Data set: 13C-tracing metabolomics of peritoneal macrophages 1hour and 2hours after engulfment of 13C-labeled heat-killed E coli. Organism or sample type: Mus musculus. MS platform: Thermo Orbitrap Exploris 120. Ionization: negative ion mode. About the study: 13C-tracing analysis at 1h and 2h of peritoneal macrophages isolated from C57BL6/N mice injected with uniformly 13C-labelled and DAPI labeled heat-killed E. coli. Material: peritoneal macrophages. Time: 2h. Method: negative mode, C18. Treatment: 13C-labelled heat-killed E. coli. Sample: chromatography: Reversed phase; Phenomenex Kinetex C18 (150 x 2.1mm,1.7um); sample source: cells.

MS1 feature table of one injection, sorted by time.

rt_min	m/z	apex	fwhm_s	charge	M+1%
1.92	323.107	1.1e5	1	-	-
1.92	492.127	7.2e4	5	-	-
1.92	162.100	6.2e4	4	-	-
1.93	791.334	5.4e5	2	1	50
1.93	275.072	1.0e5	6	-	-
1.93	321.174	1.7e5	1	-	-
1.93	371.226	1.0e5	5	-	-
1.93	419.021	9.4e4	1	-	-
1.93	97.328	9.1e4	1	-	-
1.93	313.239	6.8e4	2	-	-
1.93	278.148	6.8e4	1	-	-
1.93	351.071	6.4e4	6	-	-
1.94	555.273	5.6e5	1	1	27
1.94	118.927	2.5e5	2	-	-
1.94	543.445	1.8e5	2	1	37
1.94	383.045	1.4e5	3	-	-
1.94	135.043	1.1e5	16	-	-
1.94	443.066	1.0e5	2	-	-
1.94	112.999	8.2e4	13	-	-
1.94	162.104	8.2e4	10	-	-
1.94	415.234	7.4e4	3	-	-
1.94	430.215	6.6e4	2	-	-
1.94	216.854	5.2e5	7	-	-
1.94	257.176	3.8e5	2	-	-
1.94	295.086	3.4e5	9	-	-
1.94	531.273	2.5e5	1	-	-
1.94	507.273	2.4e5	1	-	-
1.94	153.869	1.7e5	7	-	-
1.94	371.207	1.1e5	6	-	-
1.94	838.596	7.6e4	3	-	-
1.94	163.080	7.0e4	2	-	-
1.94	779.564	6.7e4	2	-	-
1.95	411.094	3.8e5	2	-	-
1.95	369.127	3.7e5	2	-	-
1.95	379.156	3.3e5	2	-	-
1.95	451.086	1.6e5	1	-	-
1.95	719.442	1.6e5	3	1	51
1.95	695.351	1.2e5	1	-	-
1.95	396.146	1.2e5	1	-	-
1.95	77.792	8.2e4	1	-	-
1.95	502.111	7.8e4	2	-	-
1.95	297.244	7.3e4	6	-	-
1.95	319.177	7.1e4	4	-	-
1.95	277.130	6.7e4	3	-	-
1.95	343.213	3.6e5	2	-	-
1.95	160.936	2.7e5	13	-	-
1.95	323.169	2.5e5	2	-	-
1.95	371.124	1.7e5	2	-	-
1.95	257.133	1.5e5	5	-	-
1.95	152.035	1.5e5	2	-	-
1.95	503.108	8.2e4	12	-	-
1.95	357.192	7.7e4	2	-	-
1.95	93.824	7.6e4	5	-	-
1.96	236.105	5.2e5	2	-	-
1.96	270.208	3.8e5	2	-	-
1.96	877.371	3.8e5	2	1	46
1.96	221.155	3.0e5	2	-	-
1.96	165.056	1.7e5	1	-	-
1.96	597.305	1.4e5	2	-	-
1.96	356.172	1.3e5	1	-	-
1.96	147.959	1.3e5	6	-	-
1.96	217.854	1.2e5	8	-	-
1.96	821.470	1.0e5	2	-	-
1.96	507.191	9.0e4	7	-	-
1.96	305.216	5.6e5	2	1	19
1.96	329.153	3.7e5	2	-	-
1.96	284.223	2.3e5	2	-	-
1.96	255.160	1.7e5	7	-	-
1.96	331.150	1.4e5	2	-	-
1.96	287.186	9.7e4	7	-	-
1.96	701.594	8.8e4	2	-	-
1.96	527.199	6.7e4	2	-	-
1.97	582.378	1.9e5	9	1	33
1.97	291.160	1.5e5	2	-	-
1.97	155.866	1.2e5	6	-	-
1.97	219.088	9.1e4	10	-	-
1.97	499.126	8.2e4	2	-	-
1.97	545.264	7.0e4	3	-	-
1.97	375.277	2.4e5	5	-	-
1.97	557.289	2.2e5	2	-	-
1.97	269.176	1.4e5	3	-	-
1.97	93.824	9.2e4	1	-	-
1.97	425.071	8.4e4	2	-	-
1.97	367.270	6.3e4	2	-	-
1.97	401.302	5.7e5	2	1	30
1.97	332.174	5.5e5	2	2	31
1.97	405.268	3.2e5	16	-	-
1.97	387.287	3.2e5	2	-	-
1.97	383.143	2.7e5	2	-	-
1.97	393.172	2.5e5	3	-	-
1.97	733.457	2.3e5	2	1	55
1.97	337.184	2.1e5	2	-	-
1.97	371.084	1.9e5	7	-	-
1.97	161.914	1.7e5	13	-	-
1.97	665.355	1.5e5	2	-	-
1.97	465.102	1.2e5	1	-	-
1.97	342.173	1.1e5	4	-	-
1.97	331.249	7.4e4	2	-	-
1.97	387.239	7.2e4	2	-	-
1.97	327.130	6.6e4	1	-	-
